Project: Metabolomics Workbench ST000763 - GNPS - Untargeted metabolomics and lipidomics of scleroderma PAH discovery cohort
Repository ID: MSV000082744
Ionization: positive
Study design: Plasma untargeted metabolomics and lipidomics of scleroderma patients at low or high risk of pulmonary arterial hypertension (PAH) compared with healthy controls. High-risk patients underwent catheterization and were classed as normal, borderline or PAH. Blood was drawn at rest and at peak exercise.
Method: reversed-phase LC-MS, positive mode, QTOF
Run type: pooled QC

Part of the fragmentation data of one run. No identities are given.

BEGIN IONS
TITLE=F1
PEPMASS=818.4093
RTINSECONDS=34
119.0862 11
135.0811 3
267.1226 2
281.1389 6
387.1811 31
404.2073 19
415.2117 100
432.2380 48
818.4080 23
END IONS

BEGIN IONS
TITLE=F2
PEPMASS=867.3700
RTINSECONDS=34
451.7285 3
453.1662 100
454.8824 15
867.3674 14
END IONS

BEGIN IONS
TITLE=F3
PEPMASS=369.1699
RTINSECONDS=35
85.0316 9
105.0711 41
133.0606 15
155.0801 7
298.2291 8
309.0772 8
309.2025 13
316.2183 11
351.1736 8
369.1712 100
END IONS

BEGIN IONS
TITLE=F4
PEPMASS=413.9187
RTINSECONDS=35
88.1141 100
100.1146 91
115.0531 13
263.1208 10
397.2144 23
END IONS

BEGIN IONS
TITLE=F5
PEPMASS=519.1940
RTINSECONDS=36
437.1912 100
453.1589 3
478.1389 7
519.1909 19
END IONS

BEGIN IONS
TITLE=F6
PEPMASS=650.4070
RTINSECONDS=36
119.0860 4
219.1742 57
235.1796 14
236.1832 9
415.2087 16
432.2343 4
437.1941 4
453.1665 3
454.1656 2
650.4017 100
END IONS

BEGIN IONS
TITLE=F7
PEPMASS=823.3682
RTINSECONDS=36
409.1614 25
437.1926 100
453.1690 3
823.3646 31
END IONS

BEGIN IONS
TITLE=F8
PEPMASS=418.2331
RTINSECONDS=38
91.0554 4
119.0866 100
120.0894 94
121.0922 31
122.0951 5
133.0646 5
135.0789 11
136.0831 10
283.1444 5
401.1929 7
END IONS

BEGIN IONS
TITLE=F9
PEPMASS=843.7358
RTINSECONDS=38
119.0849 15
412.2038 14
415.2214 13
416.2094 4
437.1994 37
453.1644 100
455.1688 30
456.1647 40
456.1855 17
457.1722 42
END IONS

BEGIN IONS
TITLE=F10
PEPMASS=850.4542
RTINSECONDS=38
415.2123 33
416.2150 66
417.2167 100
418.2201 74
419.2223 22
433.2415 36
434.2419 58
435.2465 39
436.2478 19
850.4502 96
END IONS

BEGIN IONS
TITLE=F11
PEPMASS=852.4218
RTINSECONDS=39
437.1927 100
438.1972 97
END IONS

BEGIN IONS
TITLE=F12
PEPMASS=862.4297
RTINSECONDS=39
119.0852 10
279.1245 3
281.1383 5
297.1333 14
415.2094 100
431.2056 24
432.2367 52
448.2340 17
453.1638 3
862.4385 32
END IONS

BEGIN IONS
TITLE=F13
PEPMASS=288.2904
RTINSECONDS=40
95.0882 2
207.2100 2
214.2491 2
217.1961 3
221.1528 2
225.2183 1
235.2032 3
253.2156 33
271.2263 11
288.2889 100
END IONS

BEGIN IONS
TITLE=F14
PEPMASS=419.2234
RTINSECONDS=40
119.0865 88
120.0904 100
121.0925 55
134.0692 7
135.0778 7
136.0832 7
245.0956 32
285.1494 10
336.1808 11
383.2953 8
END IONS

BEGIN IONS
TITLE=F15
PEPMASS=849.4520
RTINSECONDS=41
119.0854 17
415.2110 51
416.2143 100
417.2172 97
418.2201 46
432.2370 24
433.2404 50
434.2430 51
435.2455 27
849.4482 65
END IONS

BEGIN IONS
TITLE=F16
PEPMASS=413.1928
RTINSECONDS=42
69.0366 6
119.0862 14
129.0522 6
133.0651 67
263.1316 16
279.1267 42
284.1795 6
396.2807 5
396.3009 16
413.1960 100
END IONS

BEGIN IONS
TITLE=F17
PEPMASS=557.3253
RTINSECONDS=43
143.1170 100
143.1545 69
229.0580 14
327.1955 8
363.1308 30
415.2064 8
437.1751 9
453.1478 10
497.2019 82
557.3190 71
END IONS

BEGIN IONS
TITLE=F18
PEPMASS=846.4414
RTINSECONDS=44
119.0855 11
135.0806 5
281.1384 12
295.1177 4
397.2016 4
415.2101 100
432.2368 36
846.4391 12
END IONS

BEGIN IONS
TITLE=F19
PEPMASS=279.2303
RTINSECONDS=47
98.9766 100
149.0238 38
158.9964 72
159.0323 79
173.0498 5
201.0465 31
219.0203 6
219.0544 21
219.0908 11
279.2326 24
END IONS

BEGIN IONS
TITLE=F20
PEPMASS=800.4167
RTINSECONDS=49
119.0858 10
135.0807 2
281.1391 6
313.1190 13
369.1817 59
386.2073 31
415.2109 100
432.2378 26
800.4103 31
END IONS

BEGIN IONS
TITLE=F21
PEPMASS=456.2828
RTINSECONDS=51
59.0637 20
88.0769 10
88.1135 100
119.0874 8
375.3223 14
385.3084 11
403.3180 24
421.3310 32
439.2415 15
439.3389 41
END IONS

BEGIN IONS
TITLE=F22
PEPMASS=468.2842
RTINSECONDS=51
100.1121 23
184.0733 13
239.1491 4
331.1338 7
387.1923 3
395.1001 12
433.3344 4
451.1609 34
451.3400 3
468.2881 100
END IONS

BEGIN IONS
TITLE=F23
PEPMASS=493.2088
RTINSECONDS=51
165.0278 4
175.0127 8
331.1319 29
339.0373 5
377.0920 21
387.1950 16
395.1021 37
433.1586 21
451.1632 100
493.2125 93
END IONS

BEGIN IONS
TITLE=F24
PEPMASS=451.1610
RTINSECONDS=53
175.0161 5
275.0698 3
331.1318 23
339.0402 3
377.0951 8
387.1930 10
395.1034 28
433.1566 10
434.1803 5
451.1655 100
END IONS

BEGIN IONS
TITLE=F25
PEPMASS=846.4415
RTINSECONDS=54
119.0863 9
281.1393 10
397.1998 2
415.2121 100
432.2382 32
846.4341 21
END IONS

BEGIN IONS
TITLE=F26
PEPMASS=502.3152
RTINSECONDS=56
88.0764 7
88.1130 23
119.0855 16
161.1325 8
261.1115 7
263.1270 8
415.2096 7
439.2467 7
457.2574 15
502.3122 100
END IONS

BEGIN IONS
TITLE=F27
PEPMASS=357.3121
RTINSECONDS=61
59.0619 53
227.0471 28
228.0501 51
283.1049 16
284.1094 54
284.1246 13
339.1934 21
340.1729 100
340.2631 13
357.3163 40
END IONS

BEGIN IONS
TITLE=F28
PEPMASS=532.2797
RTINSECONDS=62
100.1127 15
256.2989 61
277.2223 19
433.1770 10
479.3480 14
479.4105 11
497.3736 11
515.2753 11
515.3032 11
515.3588 100
END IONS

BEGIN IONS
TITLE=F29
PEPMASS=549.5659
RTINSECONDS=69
256.2999 100
257.3023 12
258.3067 5
549.5678 51
END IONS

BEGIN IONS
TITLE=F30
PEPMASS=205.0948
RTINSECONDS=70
85.0006 69
103.0069 56
133.0661 41
145.0128 29
145.0530 67
149.0232 100
170.0899 24
187.1065 33
187.1163 19
205.0966 48
END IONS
